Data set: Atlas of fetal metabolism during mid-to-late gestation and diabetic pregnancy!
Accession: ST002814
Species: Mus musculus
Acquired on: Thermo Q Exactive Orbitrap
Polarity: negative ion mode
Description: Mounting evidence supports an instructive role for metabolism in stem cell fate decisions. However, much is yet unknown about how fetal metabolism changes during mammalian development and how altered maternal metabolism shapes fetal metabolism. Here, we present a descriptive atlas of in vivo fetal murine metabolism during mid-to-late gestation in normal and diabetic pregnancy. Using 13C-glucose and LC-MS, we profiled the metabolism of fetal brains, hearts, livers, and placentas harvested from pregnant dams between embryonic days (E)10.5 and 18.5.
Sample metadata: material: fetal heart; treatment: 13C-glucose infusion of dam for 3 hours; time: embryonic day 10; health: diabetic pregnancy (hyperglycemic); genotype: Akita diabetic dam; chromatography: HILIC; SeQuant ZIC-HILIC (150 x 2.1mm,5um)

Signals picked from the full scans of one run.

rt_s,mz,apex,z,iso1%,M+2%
257,221.0114,5.0e5,1,15,-
257,160.0603,4.9e5,1,16,-
257,233.0831,4.6e5,1,14,-
257,190.0509,4.4e5,1,12,-
257,239.0393,4.2e5,-,-,-
257,89.0449,3.5e5,1,11,-
260,89.0230,8.8e7,1,0,4
260,90.0264,6.7e6,1,8,2
260,130.0860,4.2e6,-,-,-
260,166.0531,3.6e6,-,-,-
263,360.0708,1.6e6,1,13,3
263,89.0139,9.9e5,1,9,-
263,89.0003,5.9e5,1,7,-
263,89.0462,3.4e5,1,11,-
266,92.0331,1.1e7,-,-,-
266,89.0451,5.1e5,1,8,-
266,146.0446,5.1e5,1,6,-
272,166.0532,3.3e6,-,-,-
272,94.9792,2.7e6,-,-,-
272,169.0971,4.2e5,-,-,-
272,89.0150,3.7e5,-,-,-
275,130.0860,5.4e6,1,6,-
275,152.0010,1.5e6,1,3,4
275,161.0443,4.9e5,1,6,-
275,89.0260,3.8e5,-,-,-
279,237.0909,5.2e5,1,9,-
282,128.0340,3.3e6,1,5,1
285,217.0821,8.8e5,1,12,-
288,146.9647,2.3e6,-,-,-
291,273.0759,5.4e5,-,-,-
291,178.0710,5.3e5,1,7,-
291,152.0089,5.2e5,1,5,-
294,155.0086,1.2e6,1,5,-
294,111.0186,4.7e5,1,6,3
294,116.0704,4.1e5,1,6,-
297,112.0139,4.5e5,1,4,-
297,201.1123,4.0e5,1,10,-
303,144.0289,6.6e5,1,5,-
307,146.0446,2.1e6,1,5,40
307,139.0136,9.8e5,1,5,-
310,203.0816,9.1e5,-,-,-
313,373.0022,4.3e5,-,-,-
313,126.9037,3.7e5,-,-,-
316,124.9900,4.3e5,-,-,-
322,199.0050,7.2e5,1,5,-
322,410.1247,5.3e5,-,-,-
322,199.0462,4.8e5,-,-,-
322,199.0700,4.4e5,1,8,-
325,399.0817,3.8e7,1,11,3
325,407.0675,1.1e6,1,14,4
325,199.0270,5.5e5,-,-,-
325,199.0291,5.1e5,-,-,-
329,199.0366,8.2e7,1,6,1
329,621.1084,9.4e5,1,20,6
329,421.0638,9.0e5,1,12,2
329,477.0589,3.8e5,1,15,-
335,391.0641,1.5e6,1,13,3
338,116.0704,3.7e6,1,5,-
338,191.0187,2.5e6,1,7,2
338,129.0180,9.6e5,-,-,-
341,171.0651,3.9e5,1,10,-
341,303.0108,3.5e5,1,7,-
344,187.0965,2.2e6,1,10,-
344,221.0188,6.1e5,-,-,-
347,376.1176,5.4e5,1,15,3
350,373.0021,9.5e5,1,11,6
353,166.0532,2.9e6,-,-,-
353,124.0060,1.1e6,1,2,4
357,114.0548,5.4e6,1,5,-
360,149.0443,8.9e5,1,5,-
360,105.0180,5.8e5,1,4,-
363,179.0340,4.4e5,1,9,-
369,180.0656,2.6e6,1,9,-
369,128.0088,3.7e5,-,-,-
372,179.0551,8.2e5,1,7,-
372,170.9958,7.8e5,1,12,5
372,229.0475,4.0e5,1,7,-
379,222.0975,1.4e6,1,8,-
379,101.0231,9.4e5,1,4,-
382,166.0532,2.5e6,-,-,-
382,94.9792,2.3e6,-,-,-
382,172.9568,4.2e5,-,-,-
382,173.0920,3.9e5,1,8,-
385,287.0517,8.1e5,1,12,3
389,133.0130,2.2e6,1,4,4
389,163.0236,8.0e5,1,5,-
389,103.0023,4.8e5,-,-,-
392,173.0808,1.3e6,1,8,-
395,135.0286,1.6e7,1,5,1
395,245.0426,1.3e6,1,7,2
395,197.0211,1.2e6,1,5,-
395,80.9154,4.5e5,-,-,-
395,279.0524,3.6e5,1,9,-
398,96.9684,1.1e6,-,-,-
398,78.9175,1.0e6,-,-,-
402,140.9180,4.3e5,-,-,-
402,142.9159,4.1e5,-,-,-
405,181.0707,1.0e6,1,8,2
405,216.9531,4.6e5,-,-,-
405,214.9551,4.6e5,-,-,-
